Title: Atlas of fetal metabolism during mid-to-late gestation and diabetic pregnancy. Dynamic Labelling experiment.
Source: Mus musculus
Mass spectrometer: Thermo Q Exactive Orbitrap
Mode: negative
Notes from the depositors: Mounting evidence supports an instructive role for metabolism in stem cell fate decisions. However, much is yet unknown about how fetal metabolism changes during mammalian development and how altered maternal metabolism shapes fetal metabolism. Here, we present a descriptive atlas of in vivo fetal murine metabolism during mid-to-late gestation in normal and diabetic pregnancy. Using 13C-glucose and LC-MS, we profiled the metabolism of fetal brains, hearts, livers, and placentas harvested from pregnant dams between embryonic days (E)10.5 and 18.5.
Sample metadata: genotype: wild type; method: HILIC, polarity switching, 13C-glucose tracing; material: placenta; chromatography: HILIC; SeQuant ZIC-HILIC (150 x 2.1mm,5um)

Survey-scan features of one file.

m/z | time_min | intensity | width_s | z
182.011 | 4.26 | 2.4e4 | 17 | -
437.073 | 4.26 | 2.4e4 | 30 | -
136.890 | 4.26 | 2.2e4 | 43 | -
176.070 | 4.26 | 2.2e4 | 23 | -
219.097 | 4.26 | 1.9e4 | 33 | -
418.182 | 4.26 | 1.9e4 | 68 | -
204.003 | 4.26 | 1.1e4 | 17 | -
104.034 | 4.32 | 5.2e4 | 20 | -
283.163 | 4.32 | 5.1e4 | 17 | -
170.078 | 4.32 | 4.4e4 | 16 | -
225.054 | 4.32 | 3.6e4 | 26 | -
174.016 | 4.32 | 2.8e4 | 16 | -
229.047 | 4.32 | 2.5e4 | 13 | -
176.001 | 4.32 | 2.3e4 | 13 | -
185.055 | 4.32 | 1.5e4 | 27 | -
200.172 | 4.32 | 1.3e4 | 46 | -
288.043 | 4.32 | 1.3e4 | 13 | -
78.965 | 4.32 | 1.3e4 | 49 | -
146.038 | 4.32 | 1.1e4 | 13 | -
120.995 | 4.32 | 1.0e4 | 43 | -
196.097 | 4.32 | 9.7e3 | 20 | -
130.081 | 4.37 | 1.2e5 | 26 | -
130.082 | 4.37 | 1.0e5 | 13 | -
172.957 | 4.37 | 8.2e4 | 37 | -
203.066 | 4.37 | 7.3e4 | 26 | -
161.044 | 4.37 | 6.4e4 | 26 | -
113.023 | 4.37 | 5.3e4 | 26 | -
158.081 | 4.37 | 5.1e4 | 39 | -
301.119 | 4.37 | 4.6e4 | 10 | -
366.103 | 4.37 | 3.5e4 | 30 | -
417.178 | 4.37 | 2.1e4 | 30 | -
359.025 | 4.37 | 1.6e4 | 20 | -
269.102 | 4.37 | 1.2e4 | 43 | -
94.976 | 4.37 | 9.9e3 | 43 | -
197.081 | 4.37 | 9.7e3 | 26 | -
185.021 | 4.42 | 1.8e5 | 22 | -
101.023 | 4.42 | 1.7e5 | 32 | -
246.980 | 4.42 | 5.4e4 | 16 | -
204.969 | 4.42 | 5.4e4 | 19 | -
288.991 | 4.42 | 4.1e4 | 16 | -
310.972 | 4.42 | 2.7e4 | 13 | -
183.065 | 4.42 | 2.4e4 | 49 | -
186.998 | 4.42 | 2.3e4 | 16 | -
312.952 | 4.42 | 2.1e4 | 13 | -
159.028 | 4.42 | 1.9e4 | 16 | -
208.985 | 4.42 | 1.6e4 | 33 | -
169.052 | 4.42 | 9.4e3 | 43 | -
205.008 | 4.48 | 9.5e4 | 19 | -
103.013 | 4.48 | 9.0e4 | 19 | -
183.026 | 4.48 | 8.7e4 | 25 | -
230.057 | 4.48 | 7.4e4 | 16 | -
188.035 | 4.48 | 7.1e4 | 22 | -
137.034 | 4.48 | 4.1e4 | 176 | -
182.056 | 4.48 | 3.3e4 | 25 | -
123.005 | 4.48 | 2.4e4 | 16 | -
308.071 | 4.48 | 2.1e4 | 19 | -
248.057 | 4.48 | 2.0e4 | 13 | -
109.941 | 4.48 | 1.8e4 | 56 | -
104.994 | 4.48 | 1.7e4 | 13 | -
250.066 | 4.48 | 1.6e4 | 13 | -
227.016 | 4.48 | 1.3e4 | 16 | -
153.091 | 4.48 | 1.2e4 | 46 | -
150.038 | 4.53 | 1.4e5 | 19 | -
142.995 | 4.53 | 1.3e5 | 28 | -
319.076 | 4.53 | 1.3e5 | 16 | -
224.089 | 4.53 | 1.1e5 | 28 | -
100.039 | 4.53 | 9.3e4 | 19 | -
294.992 | 4.53 | 8.9e4 | 16 | -
286.090 | 4.53 | 8.5e4 | 25 | -
270.101 | 4.53 | 5.2e4 | 25 | -
180.032 | 4.53 | 4.0e4 | 49 | -
141.015 | 4.53 | 3.9e4 | 25 | -
342.122 | 4.53 | 3.3e4 | 13 | -
185.005 | 4.53 | 2.4e4 | 16 | -
329.047 | 4.53 | 2.2e4 | 13 | -
404.166 | 4.53 | 2.1e4 | 38 | -
182.987 | 4.53 | 1.9e4 | 63 | -
97.028 | 4.53 | 1.6e4 | 36 | -
255.109 | 4.53 | 1.6e4 | 22 | -
118.950 | 4.53 | 1.3e4 | 16 | -
139.075 | 4.53 | 1.1e4 | 39 | -
322.059 | 4.58 | 6.0e4 | 12 | -
492.170 | 4.58 | 3.9e4 | 19 | -
180.099 | 4.58 | 3.9e4 | 25 | -
225.098 | 4.58 | 3.7e4 | 16 | -
166.060 | 4.58 | 3.6e4 | 113 | -
350.108 | 4.58 | 3.2e4 | 29 | -
265.122 | 4.58 | 2.5e4 | 12 | -
340.130 | 4.58 | 2.1e4 | 13 | -
145.002 | 4.58 | 1.7e4 | 22 | -
259.129 | 4.63 | 1.6e5 | 31 | 1
155.045 | 4.63 | 1.5e5 | 31 | -
113.034 | 4.63 | 1.4e5 | 19 | -
270.083 | 4.63 | 1.1e5 | 19 | 1
268.070 | 4.63 | 1.1e5 | 22 | -
157.024 | 4.63 | 8.1e4 | 19 | -
281.088 | 4.63 | 7.5e4 | 19 | -
470.187 | 4.63 | 7.5e4 | 19 | 1
130.090 | 4.63 | 6.8e4 | 32 | -
267.088 | 4.63 | 6.8e4 | 22 | -
348.090 | 4.63 | 6.4e4 | 28 | -
267.085 | 4.63 | 6.3e4 | 19 | -
307.104 | 4.63 | 5.9e4 | 19 | -
178.053 | 4.63 | 4.5e4 | 31 | -
584.302 | 4.63 | 4.4e4 | 16 | -
173.081 | 4.63 | 3.7e4 | 61 | -
116.077 | 4.63 | 3.1e4 | 24 | -
316.065 | 4.63 | 2.7e4 | 19 | -
267.092 | 4.63 | 2.7e4 | 12 | -
587.266 | 4.63 | 2.6e4 | 12 | -
478.159 | 4.63 | 2.4e4 | 22 | -
351.055 | 4.63 | 2.2e4 | 22 | -
160.124 | 4.63 | 1.9e4 | 19 | -
226.096 | 4.63 | 1.6e4 | 16 | -
384.151 | 4.69 | 1.5e5 | 18 | 1
158.117 | 4.69 | 1.3e5 | 25 | -
187.084 | 4.69 | 1.1e5 | 40 | -
381.187 | 4.69 | 8.0e4 | 16 | -
498.265 | 4.69 | 7.1e4 | 16 | -
304.103 | 4.69 | 6.5e4 | 12 | -
162.956 | 4.69 | 5.7e4 | 37 | -
192.032 | 4.69 | 4.9e4 | 38 | -
220.118 | 4.69 | 3.5e4 | 28 | -
165.076 | 4.69 | 3.0e4 | 16 | -
582.247 | 4.69 | 2.9e4 | 12 | -
217.015 | 4.69 | 2.9e4 | 19 | -
242.042 | 4.69 | 2.8e4 | 22 | -
699.326 | 4.69 | 2.3e4 | 12 | -
155.106 | 4.69 | 2.2e4 | 146 | -
173.025 | 4.69 | 2.0e4 | 21 | -
221.154 | 4.69 | 2.0e4 | 142 | -
520.247 | 4.69 | 2.0e4 | 12 | -
266.089 | 4.69 | 1.7e4 | 15 | -
617.350 | 4.69 | 1.6e4 | 12 | -
74.989 | 4.69 | 1.3e4 | 110 | -
171.076 | 4.74 | 1.5e5 | 21 | -
615.343 | 4.74 | 9.6e4 | 16 | -
142.065 | 4.74 | 8.3e4 | 15 | -
849.501 | 4.74 | 5.2e4 | 12 | 1
732.423 | 4.74 | 5.1e4 | 12 | 1
159.091 | 4.74 | 4.6e4 | 18 | -
128.070 | 4.74 | 4.5e4 | 37 | -
293.113 | 4.74 | 4.4e4 | 31 | -
187.060 | 4.74 | 3.3e4 | 36 | -
182.048 | 4.74 | 3.3e4 | 15 | -
160.948 | 4.74 | 3.2e4 | 27 | -
200.103 | 4.74 | 3.1e4 | 21 | -
265.056 | 4.74 | 2.7e4 | 18 | -
501.230 | 4.74 | 2.5e4 | 15 | -
414.169 | 4.74 | 2.4e4 | 12 | -
211.108 | 4.74 | 2.4e4 | 30 | -
279.098 | 4.74 | 2.2e4 | 18 | -
143.045 | 4.74 | 2.1e4 | 24 | -
215.091 | 4.74 | 2.1e4 | 60 | -
244.118 | 4.74 | 2.0e4 | 21 | -
155.070 | 4.74 | 2.0e4 | 139 | -
176.091 | 4.74 | 1.9e4 | 18 | -
307.165 | 4.74 | 1.8e4 | 100 | -
178.063 | 4.74 | 1.8e4 | 12 | -
233.077 | 4.74 | 1.7e4 | 12 | -
129.066 | 4.74 | 1.6e4 | 12 | -
455.083 | 4.74 | 1.5e4 | 65 | -
150.022 | 4.74 | 1.5e4 | 12 | -
138.055 | 4.74 | 1.4e4 | 142 | -
277.183 | 4.74 | 1.4e4 | 54 | -
184.060 | 4.74 | 1.3e4 | 86 | -
299.258 | 4.74 | 1.3e4 | 90 | -
242.102 | 4.74 | 1.2e4 | 62 | -
763.464 | 4.79 | 1.7e5 | 18 | 1
880.543 | 4.79 | 1.6e5 | 18 | 1
160.060 | 4.79 | 1.4e5 | 24 | -
118.049 | 4.79 | 1.4e5 | 24 | -
529.307 | 4.79 | 1.2e5 | 18 | 1
81.044 | 4.79 | 1.2e5 | 18 | -
434.210 | 4.79 | 1.2e5 | 21 | 1
646.386 | 4.79 | 1.2e5 | 18 | 1
295.150 | 4.79 | 1.1e5 | 18 | -
730.368 | 4.79 | 8.8e4 | 18 | 1
317.132 | 4.79 | 8.7e4 | 21 | -
198.991 | 4.79 | 8.1e4 | 24 | -
847.447 | 4.79 | 7.7e4 | 21 | 1
134.081 | 4.79 | 7.6e4 | 24 | -
86.023 | 4.79 | 7.2e4 | 27 | -
141.066 | 4.79 | 6.3e4 | 15 | -
124.006 | 4.79 | 6.3e4 | 24 | -
125.034 | 4.79 | 6.3e4 | 21 | -
122.974 | 4.79 | 6.2e4 | 61 | -
156.062 | 4.79 | 6.1e4 | 21 | -
117.067 | 4.79 | 6.1e4 | 24 | -
262.053 | 4.79 | 5.6e4 | 18 | -
443.123 | 4.79 | 5.5e4 | 27 | -
964.526 | 4.79 | 5.3e4 | 18 | 1
325.113 | 4.79 | 5.3e4 | 21 | -
551.289 | 4.79 | 5.3e4 | 18 | -
997.622 | 4.79 | 5.0e4 | 18 | 1
189.075 | 4.79 | 4.9e4 | 27 | -
419.062 | 4.79 | 4.7e4 | 24 | -
181.035 | 4.79 | 4.7e4 | 15 | -
267.034 | 4.79 | 4.4e4 | 27 | -
496.211 | 4.79 | 4.3e4 | 18 | -
